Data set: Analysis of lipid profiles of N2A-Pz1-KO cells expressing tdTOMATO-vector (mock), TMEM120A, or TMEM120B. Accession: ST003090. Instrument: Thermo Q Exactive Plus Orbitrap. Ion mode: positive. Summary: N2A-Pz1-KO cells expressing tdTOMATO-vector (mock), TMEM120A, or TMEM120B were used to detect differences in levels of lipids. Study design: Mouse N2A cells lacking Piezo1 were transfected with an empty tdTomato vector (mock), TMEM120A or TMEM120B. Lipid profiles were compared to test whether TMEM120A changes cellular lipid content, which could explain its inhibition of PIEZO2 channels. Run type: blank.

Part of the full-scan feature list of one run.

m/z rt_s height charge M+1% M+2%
1137.8200 899 9.0e4 2 136 -
1140.3187 900 7.4e4 1 38 -
1174.8294 900 5.8e4 - - -
1175.3292 902 8.6e4 2 107 -
625.9675 903 1.4e5 - - -
806.6199 903 8.0e4 - - -
705.4994 903 6.7e4 - - -
594.9432 904 2.3e5 - - -
607.5652 905 1.1e5 1 38 -
642.6022 905 3.4e5 1 42 10
593.9414 906 7.8e5 - - -
647.5575 906 8.7e4 1 46 -
653.9987 907 9.7e4 - - -
656.5814 907 3.5e5 1 45 -
621.9731 908 1.3e5 - - -
722.6071 915 8.0e4 1 57 -
647.4578 917 2.9e5 1 47 12
564.9881 918 1.1e5 1 26 -
684.6126 922 2.4e5 1 47 -
566.6228 923 7.0e4 1 44 -
566.9118 924 2.2e5 - - -
591.9464 924 1.5e5 - - -
563.9151 925 1.5e5 - - -
533.8837 928 2.1e5 - - -
565.9101 930 7.8e5 - - -
712.6440 935 1.0e5 1 53 -
735.6273 936 8.4e4 - - -
608.6696 939 6.5e4 - - -
469.4028 942 5.7e4 - - -
740.6751 950 1.0e5 1 58 15
550.5551 954 1.8e5 1 37 8
650.7164 958 6.5e4 - - -
360.3230 958 1.7e5 - - -
564.5708 962 6.4e4 1 29 -
360.3231 963 1.7e5 - - -
768.7065 965 1.4e5 - - -
806.7221 966 6.3e4 - - -
769.7099 967 7.7e4 - - -
794.7223 969 9.9e4 1 55 -
1055.8991 969 9.2e4 1 87 -
